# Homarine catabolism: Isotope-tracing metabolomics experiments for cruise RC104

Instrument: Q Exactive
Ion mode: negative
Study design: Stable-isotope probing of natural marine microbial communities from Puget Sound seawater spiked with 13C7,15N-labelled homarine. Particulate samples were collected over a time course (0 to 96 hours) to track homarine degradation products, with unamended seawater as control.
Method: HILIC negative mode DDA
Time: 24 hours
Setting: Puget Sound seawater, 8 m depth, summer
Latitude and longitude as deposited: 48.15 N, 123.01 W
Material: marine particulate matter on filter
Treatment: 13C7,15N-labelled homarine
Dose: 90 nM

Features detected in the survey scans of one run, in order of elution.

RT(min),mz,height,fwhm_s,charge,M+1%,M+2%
11.18,169.833,1.6e5,36,-,-,-
11.18,167.836,1.5e5,50,-,-,-
11.18,61.000,1.3e5,17,-,-,-
11.20,160.841,8.2e5,17,-,-,-
11.20,162.838,7.7e5,16,-,-,-
11.20,132.867,3.4e5,23,-,-,-
11.20,197.807,3.3e5,12,-,-,-
11.20,164.835,2.5e5,11,-,-,-
11.20,195.810,2.3e5,12,-,-,-
11.20,170.832,2.2e5,17,-,-,-
11.20,209.948,2.1e5,8,1,13,12
11.20,199.804,1.7e5,9,-,-,-
11.20,168.835,1.4e5,17,-,-,-
11.20,172.829,1.1e5,17,1,12,43
11.20,136.862,1.0e5,18,-,-,-
11.22,134.864,1.8e5,109,-,-,-
11.27,214.081,1.1e5,33,-,-,-
11.31,124.006,1.1e6,13,1,2,4
11.31,128.031,2.2e5,14,-,-,-
11.35,96.976,1.9e5,8,-,-,-
11.37,128.032,1.7e5,5,-,-,-
11.42,129.018,1.4e5,26,1,8,-
11.42,318.096,1.1e5,15,1,12,-
11.42,88.039,1.1e5,26,-,-,-
11.44,214.080,1.2e5,22,-,-,-
11.46,61.017,1.4e5,6,-,-,-
11.46,95.975,1.1e5,22,-,-,-
11.46,171.005,9.3e4,15,-,-,-
11.48,172.957,8.6e5,13,-,-,-
11.48,76.969,6.5e5,22,-,-,-
11.48,95.979,5.9e5,22,1,14,-
11.48,134.959,2.3e5,21,-,-,-
11.48,76.990,2.1e5,25,-,-,-
11.48,154.946,2.1e5,14,-,-,-
11.48,61.001,1.2e5,16,-,-,-
11.51,94.979,1.1e7,24,1,0,3
11.51,235.953,1.8e5,17,-,-,-
11.52,208.934,1.5e5,10,-,-,-
11.55,121.028,1.1e5,39,-,-,-
11.55,61.115,9.6e4,5,-,-,-
11.57,165.018,2.6e5,35,-,-,-
11.61,145.061,1.7e5,21,-,-,-
11.68,80.915,1.4e5,23,-,-,-
11.69,115.002,4.2e5,39,-,-,-
11.69,61.001,1.1e5,19,-,-,-
11.69,82.028,9.4e4,5,-,-,-
11.69,145.051,9.4e4,5,-,-,-
11.78,61.017,1.3e5,6,-,-,-
11.81,214.081,1.2e5,18,-,-,-
11.87,132.983,4.2e5,150,-,-,-
11.87,133.984,1.1e5,185,1,8,-
11.93,76.990,2.3e5,31,-,-,-
12.02,214.081,1.2e5,11,-,-,-
12.02,61.017,1.0e5,13,-,-,-
12.04,214.048,3.3e5,17,1,11,-
12.08,186.025,1.7e5,24,-,-,-
12.08,212.094,9.7e4,8,-,-,-
12.10,102.055,3.2e5,21,1,8,3
12.10,150.052,1.3e5,23,-,-,-
12.10,212.055,1.2e5,63,-,-,-
12.10,149.055,1.1e5,20,-,-,-
12.12,146.045,2.8e6,21,1,8,2
12.12,152.059,7.7e5,21,-,-,-
12.12,151.062,3.7e5,21,-,-,-
12.14,147.042,2.7e5,21,-,-,-
12.14,128.034,2.4e5,21,1,11,-
12.14,151.055,1.4e5,21,-,-,-
12.14,61.001,1.3e5,6,-,-,-
12.16,61.115,1.1e5,45,-,-,-
12.18,61.017,1.1e5,6,-,-,-
12.26,317.054,5.1e5,17,1,10,3
12.26,214.081,1.4e5,19,-,-,-
12.28,61.000,1.2e5,17,-,-,-
12.50,61.017,9.1e4,16,-,-,-
12.57,214.081,1.3e5,22,-,-,-
12.63,134.981,1.2e5,184,-,-,-
12.65,145.051,1.1e5,15,-,-,-
12.67,76.990,2.5e5,62,-,-,-
12.67,117.018,1.9e5,24,-,-,-
12.74,212.094,9.9e4,35,-,-,-
12.78,132.029,2.1e5,29,-,-,-
12.78,214.081,1.1e5,5,-,-,-
12.86,61.000,1.1e5,6,-,-,-
12.86,145.051,1.0e5,9,-,-,-
12.90,100.984,1.2e5,192,-,-,-
12.94,214.081,1.4e5,17,-,-,-
12.97,171.005,1.3e5,33,-,-,-
12.99,61.017,1.0e5,5,-,-,-
12.99,61.001,9.2e4,19,-,-,-
13.01,61.017,1.2e5,5,-,-,-
13.05,107.035,2.5e5,10,-,-,-
13.05,145.051,1.0e5,10,-,-,-
13.17,98.965,1.7e5,79,-,-,-
13.20,214.081,1.2e5,10,-,-,-
13.30,214.081,1.3e5,5,-,-,-
13.30,175.024,1.2e5,22,-,-,-
13.35,61.017,1.0e5,13,-,-,-
13.37,61.017,1.0e5,8,-,-,-
13.39,106.040,1.1e6,14,1,5,1
13.39,165.018,2.9e5,22,1,9,-
13.39,107.035,2.7e5,14,1,5,-
13.39,83.024,2.6e5,14,-,-,-
13.39,132.055,1.8e5,9,-,-,-
13.39,91.029,1.7e5,16,-,-,-
13.39,145.051,1.1e5,12,1,8,-
13.41,74.992,1.5e6,196,-,-,-
13.45,214.081,1.3e5,15,-,-,-
13.50,61.001,1.2e5,28,-,-,-
13.56,76.990,2.5e5,78,-,-,-
13.60,133.013,3.8e5,30,1,12,10
13.60,190.974,1.1e5,114,-,-,-
13.66,214.081,1.4e5,6,1,13,-
13.68,75.993,2.1e5,193,-,-,-
13.73,145.051,1.2e5,10,-,-,-
13.77,103.002,1.3e5,36,-,-,-
13.77,214.081,1.2e5,11,-,-,-
13.81,61.995,1.4e6,5,-,-,-
13.81,172.976,9.1e4,112,-,-,-
13.83,83.024,3.7e5,5,-,-,-
13.83,109.039,3.1e5,10,-,-,-
13.83,145.051,1.1e5,9,-,-,-
13.83,206.952,1.0e5,113,-,-,-
13.85,140.964,1.6e5,184,-,-,-
13.94,214.081,1.3e5,5,-,-,-
13.94,61.115,9.7e4,15,-,-,-
13.98,132.983,4.3e5,36,-,-,-
13.98,148.961,3.1e5,130,-,-,-
14.09,90.970,1.8e6,190,-,-,-
14.13,92.024,1.2e5,6,-,-,-
14.13,145.051,1.1e5,6,-,-,-
14.32,137.939,1.5e5,4,-,-,-
14.34,61.987,2.9e6,7,-,-,-
14.34,98.965,1.6e5,11,-,-,-
14.37,152.917,9.0e5,38,-,-,-
14.39,118.941,6.8e5,39,-,-,-
14.39,61.000,5.9e5,6,-,-,-
14.40,213.071,1.3e5,200,-,-,-
14.40,115.075,1.3e5,14,-,-,-
14.42,136.939,2.2e6,39,1,14,-
14.42,61.017,8.0e5,12,-,-,-
14.42,96.712,5.7e5,8,-,-,-
14.44,61.995,7.4e6,34,-,-,-
14.44,96.972,3.1e5,19,-,-,-
14.44,97.207,2.3e5,6,-,-,-
14.45,96.976,8.4e5,4,-,-,-
14.45,61.001,6.8e5,27,-,-,-
14.45,232.874,5.2e5,29,-,-,-
14.45,316.867,9.9e4,6,-,-,-
14.47,123.642,1.0e5,7,-,-,-
14.49,96.941,9.5e5,8,-,-,-
14.49,98.965,3.8e5,8,-,-,-
14.49,80.964,1.7e5,25,-,-,-
14.49,95.951,1.5e5,12,-,-,-
14.49,96.890,1.4e5,16,-,-,-
14.51,97.958,5.1e6,9,-,-,-
14.51,106.040,1.0e6,7,-,-,-
14.51,61.115,7.3e5,7,-,-,-
14.51,96.975,6.1e5,20,-,-,-
14.51,83.024,4.0e5,6,-,-,-
14.51,96.946,3.4e5,15,-,-,-
14.51,138.936,3.2e5,16,-,-,-
14.51,96.870,2.5e5,17,-,-,-
14.51,214.079,1.9e5,32,-,-,-
14.51,123.687,1.0e5,6,-,-,-
14.52,62.996,5.3e6,37,-,-,-
14.52,216.896,1.5e6,30,1,17,15
14.52,96.942,9.5e5,6,-,-,-
14.52,213.074,2.3e5,209,-,-,-
14.52,428.809,2.1e5,15,-,-,-
14.54,315.865,4.1e5,19,-,-,-
14.54,96.947,3.0e5,19,-,-,-
14.54,97.003,1.6e5,7,-,-,-
14.56,97.206,1.7e6,10,-,-,-
14.56,96.713,1.7e6,10,-,-,-
14.56,216.909,1.4e6,23,-,-,-
14.56,96.976,1.2e6,6,-,-,-
14.56,61.115,7.6e5,10,-,-,-
14.56,96.870,5.8e5,8,-,-,-
14.56,96.974,5.7e5,8,-,-,-
14.56,97.047,3.7e5,10,-,-,-
14.56,84.008,3.7e5,8,-,-,-
14.56,61.036,2.4e5,15,-,-,-
14.56,214.081,1.9e5,53,-,-,-
14.57,176.916,1.2e6,18,-,-,-
14.57,292.895,1.1e6,16,-,-,-
14.57,198.918,2.2e5,16,-,-,-
14.57,198.927,1.8e5,9,-,-,-
14.57,123.686,1.2e5,12,-,-,-
14.58,96.959,6.9e8,21,1,0,5
14.58,194.927,9.3e7,20,1,0,9
14.58,97.958,5.4e6,9,-,-,-
14.58,314.864,3.0e6,22,-,-,-
14.58,195.926,1.4e6,20,-,-,-
14.58,330.842,1.0e6,21,-,-,-
14.58,316.861,7.0e5,17,-,-,-
14.58,61.996,6.2e5,33,-,-,-
14.58,435.920,3.7e5,19,-,-,-
14.58,100.959,2.9e5,9,-,-,-
14.58,195.631,2.4e5,14,-,-,-
14.58,194.225,2.1e5,15,-,-,-
